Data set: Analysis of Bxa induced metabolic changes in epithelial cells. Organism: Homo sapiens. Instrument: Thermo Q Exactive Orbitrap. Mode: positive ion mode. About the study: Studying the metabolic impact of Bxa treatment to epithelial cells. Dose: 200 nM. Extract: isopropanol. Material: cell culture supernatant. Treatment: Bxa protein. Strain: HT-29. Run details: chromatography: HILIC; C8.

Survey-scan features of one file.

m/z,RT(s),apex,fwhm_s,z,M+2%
472.121,436,4.3e4,4,1,-
533.105,436,3.5e4,6,-,-
192.159,436,2.6e4,3,-,-
490.132,437,4.7e4,4,1,-
262.180,437,2.5e4,6,-,-
739.573,437,2.0e4,3,1,-
102.128,438,9.5e4,6,1,-
161.092,438,6.8e4,3,-,-
289.293,438,5.1e4,5,1,-
144.982,438,4.5e4,6,-,-
144.065,438,4.2e4,2,-,-
134.060,438,2.8e4,4,-,-
330.301,438,2.3e4,5,1,-
146.980,438,2.2e4,6,-,-
196.170,438,1.9e5,2,-,-
74.096,438,1.4e5,6,-,-
78.175,438,4.9e4,3,-,-
522.203,438,2.9e4,3,1,-
124.087,438,2.3e4,2,-,-
296.046,438,2.1e4,2,-,-
78.286,438,2.0e4,3,-,-
726.059,438,6.0e4,2,1,-
118.086,438,5.5e4,5,-,-
165.113,438,4.5e4,4,-,-
78.175,438,3.2e4,3,-,-
482.220,438,2.9e4,1,-,-
171.185,438,2.7e4,5,-,-
80.617,438,2.1e4,2,-,-
793.545,439,1.7e5,2,1,13
316.321,439,9.9e4,5,1,-
397.130,439,9.6e4,1,1,-
723.542,439,7.6e4,3,1,-
183.074,439,6.0e4,2,-,-
527.159,439,3.6e4,4,1,-
601.093,439,3.2e4,2,1,-
759.550,439,2.8e4,2,2,-
527.350,439,2.7e4,1,-,-
140.082,439,1.9e4,3,-,-
701.560,439,1.7e5,3,1,-
448.016,439,8.3e4,5,1,-
516.003,439,7.8e4,5,1,-
380.029,439,5.5e4,6,1,-
583.991,439,4.3e4,6,1,-
651.978,439,3.2e4,5,-,-
719.966,439,2.1e4,5,-,-
689.560,439,5.1e4,2,1,-
181.108,439,4.0e4,3,-,-
171.084,440,1.7e5,3,-,-
402.234,440,2.6e4,2,-,-
407.189,440,2.2e4,2,-,-
105.074,440,2.1e4,2,-,-
711.542,440,2.1e4,4,-,-
91.980,442,4.0e4,6,-,-
406.953,442,1.8e4,6,-,-
226.744,442,1.8e4,5,-,-
144.063,442,1.5e5,4,1,-
737.359,442,1.5e5,4,-,-
185.115,442,1.4e5,9,1,-
85.650,442,4.3e4,5,-,-
216.923,442,3.4e4,6,-,-
85.651,442,3.3e4,5,-,-
608.877,442,2.2e4,6,-,-
93.204,442,2.2e4,5,-,-
474.940,442,1.9e4,6,-,-
236.072,443,1.2e5,6,1,-
270.978,443,6.8e4,7,-,-
227.160,443,2.1e4,6,-,-
540.890,443,2.3e4,9,-,-
295.943,443,1.5e5,6,1,-
771.353,443,1.3e5,4,1,-
703.366,443,9.3e4,5,1,-
70.542,443,8.2e4,5,-,-
70.542,443,6.9e4,5,-,-
669.372,443,6.9e4,5,2,-
78.096,443,5.9e4,5,-,-
600.883,443,5.5e4,5,-,-
135.003,443,5.0e4,6,-,-
78.096,443,4.8e4,5,-,-
635.379,443,3.8e4,4,-,-
226.741,443,2.6e4,6,-,-
472.902,443,2.1e4,9,-,-
173.454,443,2.1e4,3,-,-
433.922,443,2.0e4,5,-,-
228.018,444,1.9e4,5,-,-
225.892,444,1.9e4,6,-,-
170.081,445,1.9e5,3,-,-
226.946,445,1.8e5,2,1,-
74.096,445,2.9e4,2,-,-
102.128,446,5.9e4,2,-,-
158.960,446,3.3e4,3,-,-
362.916,446,2.8e4,2,-,-
192.063,446,2.3e4,6,-,-
430.936,446,2.8e4,7,-,-
362.944,447,2.0e4,6,-,-
250.178,448,3.8e4,4,1,-
118.086,448,6.7e4,1,-,-
172.094,448,5.9e4,4,1,-
377.080,448,4.8e4,2,-,-
289.090,448,3.7e4,2,1,-
446.260,448,2.7e4,2,-,-
